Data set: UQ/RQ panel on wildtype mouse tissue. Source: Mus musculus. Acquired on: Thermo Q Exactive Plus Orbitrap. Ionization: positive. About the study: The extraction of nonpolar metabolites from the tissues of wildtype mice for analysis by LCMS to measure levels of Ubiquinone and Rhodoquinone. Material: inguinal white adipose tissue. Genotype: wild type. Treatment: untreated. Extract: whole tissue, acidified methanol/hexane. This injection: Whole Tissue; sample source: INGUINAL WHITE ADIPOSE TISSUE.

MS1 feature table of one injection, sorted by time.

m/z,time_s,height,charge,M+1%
851.7,541,9.5e3,-,-
684.5,541,9.5e3,-,-
688.5,541,1.9e4,-,-
657.5,541,1.7e4,-,-
668.6,541,2.8e4,-,-
857.7,542,2.6e4,-,-
613.6,542,2.0e4,-,-
757.6,542,1.4e4,-,-
822.6,542,8.8e3,-,-
621.4,542,2.9e4,-,-
943.7,542,2.3e4,1,75
877.7,542,1.9e4,-,-
702.5,542,1.5e4,-,-
687.4,542,1.5e4,-,-
903.7,542,1.4e4,-,-
646.8,542,1.3e4,-,-
771.6,542,1.2e4,1,66
817.6,542,1.1e4,-,-
714.7,542,9.3e3,-,-
850.7,542,9.1e3,-,-
960.7,542,9.0e3,-,-
696.7,542,2.3e4,-,-
769.6,542,9.3e3,-,-
757.6,542,1.3e4,-,-
704.5,542,1.2e4,-,-
611.5,542,1.1e4,-,-
815.6,542,1.2e4,-,-
718.5,542,9.0e3,-,-
766.6,543,1.6e4,-,-
656.5,543,9.7e3,-,-
657.5,543,1.8e4,-,-
771.6,543,1.8e4,-,-
774.6,543,1.5e4,-,-
743.5,543,1.2e4,-,-
730.6,543,1.6e4,-,-
646.8,543,1.3e4,-,-
662.7,543,1.0e4,-,-
655.5,543,2.0e4,1,52
601.5,543,1.7e4,-,-
904.8,543,1.0e4,-,-
610.6,544,2.7e4,-,-
972.7,544,9.7e3,-,-
638.6,544,1.5e4,-,-
880.8,544,1.3e4,-,-
862.8,544,8.9e3,-,-
857.7,544,3.2e4,-,-
943.7,544,2.9e4,-,-
668.6,544,2.7e4,-,-
613.6,544,2.5e4,-,-
829.6,544,1.6e4,-,-
730.6,544,1.3e4,-,-
703.5,544,1.2e4,-,-
697.6,544,1.1e4,-,-
729.5,544,1.1e4,-,-
875.7,544,9.9e3,-,-
843.7,544,1.8e4,-,-
657.5,544,1.8e4,-,-
611.6,544,1.1e4,-,-
629.5,545,1.9e4,-,-
874.8,545,1.5e4,-,-
697.6,545,1.1e4,1,65
626.6,545,1.0e4,-,-
699.4,545,9.0e3,-,-
943.7,545,2.5e4,-,-
638.6,545,1.6e4,-,-
844.7,545,1.2e4,-,-
796.6,545,1.2e4,-,-
743.5,545,1.0e4,-,-
610.6,545,2.3e4,-,-
672.5,545,2.1e4,-,-
757.6,545,1.9e4,-,-
877.7,545,1.7e4,1,78
675.5,545,1.6e4,-,-
600.6,545,1.4e4,-,-
817.6,545,1.2e4,-,-
661.5,545,1.2e4,-,-
744.6,545,1.1e4,-,-
717.5,545,9.1e3,-,-
644.5,545,2.2e4,-,-
656.5,545,1.2e4,-,-
956.7,545,9.5e3,-,-
821.6,545,1.7e4,-,-
852.7,545,9.8e3,-,-
696.7,545,2.3e4,-,-
628.5,545,2.3e4,-,-
903.7,545,1.4e4,-,-
689.5,545,1.2e4,-,-
631.6,545,9.8e3,-,-
611.6,545,9.7e3,-,-
643.5,545,9.6e3,-,-
788.9,545,1.4e4,-,-
601.5,545,1.3e4,1,33
617.5,545,1.2e4,-,-
817.6,545,1.1e4,-,-
657.5,546,1.5e4,-,-
843.7,546,1.4e4,-,-
646.8,546,1.1e4,-,-
771.6,546,1.0e4,-,-
743.5,546,9.9e3,-,-
659.5,546,1.3e4,-,-
668.6,546,2.7e4,-,-
851.7,546,1.1e4,-,-
874.8,546,1.1e4,-,-
757.6,546,1.7e4,-,-
611.6,546,1.1e4,-,-
628.5,546,2.3e4,-,-
604.6,546,1.9e4,-,-
638.6,546,1.7e4,1,60
829.6,546,1.2e4,-,-
656.5,546,1.0e4,-,-
756.6,547,8.8e3,-,-
703.4,547,8.7e3,-,-
610.6,547,2.4e4,-,-
903.7,547,1.8e4,-,-
601.5,547,1.5e4,-,-
659.5,547,1.5e4,-,-
815.6,547,1.1e4,-,-
662.7,547,1.1e4,-,-
668.6,547,2.8e4,-,-
843.7,547,2.1e4,-,-
877.7,547,1.9e4,-,-
743.5,547,1.0e4,-,-
638.6,547,1.9e4,-,-
766.5,547,1.9e4,-,-
757.6,547,1.6e4,-,-
771.6,547,1.3e4,-,-
602.5,547,8.8e3,-,-
604.6,548,1.9e4,-,-
731.5,548,1.6e4,-,-
900.7,548,1.3e4,-,-
646.8,548,1.0e4,-,-
817.6,548,1.1e4,-,-
968.7,548,1.1e4,-,-
757.6,548,1.8e4,-,-
657.5,548,1.7e4,-,-
773.6,548,1.7e4,-,-
743.5,548,1.1e4,-,-
763.5,548,1.1e4,-,-
875.7,548,1.0e4,-,-
852.7,548,9.4e3,-,-
682.8,548,9.2e3,-,-
698.8,548,8.7e3,-,-
943.7,548,2.7e4,-,-
835.6,548,2.2e4,-,-
696.6,548,2.0e4,-,-
646.8,548,1.5e4,-,-
834.6,548,8.9e3,-,-
972.7,548,8.8e3,-,-
804.6,548,9.1e3,-,-
773.5,548,1.9e4,-,-
638.6,548,1.9e4,1,41
900.8,548,1.4e4,-,-
600.6,548,1.2e4,-,-
696.7,549,2.0e4,-,-
668.6,549,2.8e4,-,-
613.6,549,2.6e4,-,-
628.5,549,2.2e4,-,-
688.5,549,1.7e4,-,-
656.5,549,1.0e4,-,-
659.5,549,1.4e4,-,-
817.6,549,1.1e4,-,-
843.7,549,1.8e4,-,-
773.6,549,1.8e4,-,-
815.6,549,1.6e4,-,-
771.6,549,1.2e4,-,-
757.6,549,1.5e4,-,-
829.6,549,1.4e4,-,-
730.6,549,1.3e4,-,-
820.6,549,1.2e4,-,-
611.6,549,1.0e4,-,-
697.6,550,1.2e4,-,-
684.4,550,9.5e3,-,-
668.6,550,2.8e4,-,-
903.7,550,1.5e4,-,-
873.7,550,1.1e4,-,-
877.7,550,1.9e4,-,-
646.8,550,1.0e4,-,-
606.4,550,1.0e4,-,-
843.7,550,1.6e4,-,-
659.5,550,1.3e4,-,-
697.6,550,1.1e4,1,64
968.7,550,1.0e4,-,-
699.5,550,8.7e3,-,-
857.7,550,3.0e4,-,-
610.6,550,2.7e4,-,-
730.6,550,1.3e4,-,-
794.6,550,1.0e4,-,-
743.5,550,1.2e4,-,-
738.5,550,1.1e4,-,-
719.5,550,1.1e4,-,-
641.4,551,3.3e4,-,-
657.5,551,1.6e4,-,-
817.6,551,1.3e4,-,-
782.6,551,9.5e3,-,-
661.5,551,1.4e4,-,-
771.5,551,1.3e4,-,-
829.6,551,1.3e4,-,-
656.5,551,9.9e3,-,-
844.7,551,9.0e3,-,-
714.7,551,8.9e3,-,-
